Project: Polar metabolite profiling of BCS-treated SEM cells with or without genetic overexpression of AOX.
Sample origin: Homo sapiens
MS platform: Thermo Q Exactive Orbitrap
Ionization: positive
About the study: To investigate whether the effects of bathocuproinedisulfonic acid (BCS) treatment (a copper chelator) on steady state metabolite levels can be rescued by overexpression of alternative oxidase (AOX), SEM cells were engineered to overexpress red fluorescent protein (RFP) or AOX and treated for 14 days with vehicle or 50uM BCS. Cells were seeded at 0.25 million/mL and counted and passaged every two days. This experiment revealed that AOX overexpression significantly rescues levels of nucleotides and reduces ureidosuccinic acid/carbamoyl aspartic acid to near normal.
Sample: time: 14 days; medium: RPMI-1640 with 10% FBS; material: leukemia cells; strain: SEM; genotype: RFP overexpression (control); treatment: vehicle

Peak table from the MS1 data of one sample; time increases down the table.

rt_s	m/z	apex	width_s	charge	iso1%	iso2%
527	366.130	9.9e4	12	-	-	-
527	210.042	8.0e4	10	-	-	-
527	377.047	7.3e4	9	-	-	-
527	317.180	6.4e4	12	-	-	-
527	89.067	5.9e4	6	-	-	-
527	323.106	5.5e4	6	-	-	-
527	326.252	5.3e4	15	-	-	-
527	358.366	4.4e4	17	-	-	-
527	196.125	4.2e4	24	-	-	-
528	114.055	6.3e5	16	-	-	-
528	176.091	3.2e5	10	-	-	-
528	114.066	8.3e4	12	-	-	-
528	432.052	7.4e4	35	-	-	-
528	82.052	7.3e4	13	-	-	-
528	244.081	7.2e4	13	-	-	-
528	312.113	5.5e4	23	-	-	-
528	339.101	4.7e4	9	-	-	-
528	235.153	4.5e4	21	-	-	-
528	611.178	4.5e4	10	-	-	-
530	375.196	1.7e5	10	-	-	-
530	358.070	1.5e5	10	-	-	-
530	117.082	8.4e4	12	-	-	-
530	165.050	6.7e4	20	-	-	-
530	370.195	6.6e4	9	-	-	-
530	143.154	6.6e4	26	-	-	-
530	157.169	6.4e4	27	-	-	-
530	97.991	5.8e4	24	-	-	-
530	256.092	5.5e4	18	-	-	-
530	164.143	4.9e4	23	-	-	-
531	135.095	2.5e5	10	-	-	-
531	420.316	2.4e5	821	-	-	-
531	229.117	1.1e5	12	-	-	-
531	612.165	9.4e4	7	-	-	-
531	86.095	9.1e4	12	-	-	-
531	295.210	8.0e4	30	-	-	-
531	461.356	8.0e4	27	-	-	-
531	79.021	7.5e4	30	-	-	-
531	200.128	7.3e4	15	-	-	-
531	141.091	6.5e4	33	-	-	-
531	181.122	6.4e4	23	-	-	-
531	279.178	6.0e4	15	-	-	-
531	253.179	5.2e4	24	-	-	-
531	141.138	5.0e4	24	-	-	-
531	363.170	4.7e4	23	-	-	-
533	251.123	4.9e5	12	-	-	-
533	294.108	3.6e5	9	-	-	-
533	133.073	2.5e5	12	-	-	-
533	284.105	2.0e5	7	-	-	-
533	362.082	2.0e5	7	-	-	-
533	371.039	1.8e5	12	-	-	-
533	296.064	1.4e5	6	-	-	-
533	120.044	1.1e5	6	-	-	-
533	191.127	8.2e4	27	-	-	-
533	240.107	7.3e4	24	-	-	-
533	118.083	5.5e4	15	-	-	-
533	184.180	5.0e4	30	-	-	-
534	124.999	5.9e5	6	-	-	-
534	175.072	3.8e5	10	-	-	-
534	176.080	8.2e4	6	-	-	-
534	684.194	7.7e4	9	-	-	-
534	116.107	6.0e4	36	-	-	-
534	240.151	4.9e4	19	-	-	-
534	124.075	4.8e4	12	-	-	-
536	249.107	6.5e5	30	1	11	-
536	259.107	5.1e5	10	-	-	-
536	290.134	3.6e5	10	-	-	-
536	98.983	2.9e5	7	-	-	-
536	83.060	2.8e5	95	-	-	-
536	86.096	2.2e5	9	-	-	-
536	159.051	2.0e5	6	-	-	-
536	71.073	1.6e5	10	-	-	-
536	233.112	1.6e5	19	-	-	-
536	297.091	1.5e5	6	-	-	-
536	115.123	9.6e4	19	-	-	-
536	158.080	8.2e4	31	-	-	-
536	610.177	7.9e4	39	-	-	-
536	647.453	6.2e4	28	-	-	-
536	222.112	5.9e4	32	-	-	-
537	184.073	6.3e5	10	-	-	-
537	231.097	5.6e5	12	-	-	-
537	214.032	4.1e5	9	-	-	-
537	297.056	3.4e5	7	-	-	-
537	417.042	2.3e5	6	-	-	-
537	155.045	2.1e5	10	-	-	-
537	309.128	2.0e5	10	-	-	-
537	230.078	2.0e5	10	-	-	-
537	430.106	1.9e5	12	-	-	-
537	134.081	1.8e5	16	-	-	-
537	248.016	1.6e5	4	-	-	-
537	319.061	1.6e5	10	-	-	-
537	196.073	1.3e5	12	-	-	-
537	316.058	1.2e5	32	-	-	-
537	180.086	1.2e5	13	-	-	-
537	409.087	1.1e5	21	-	-	-
537	154.086	1.1e5	21	-	-	-
537	95.101	9.7e4	24	-	-	-
537	141.065	9.1e4	18	-	-	-
537	227.102	8.7e4	19	-	-	-
537	304.246	6.0e4	31	-	-	-
539	148.003	6.6e5	18	-	-	-
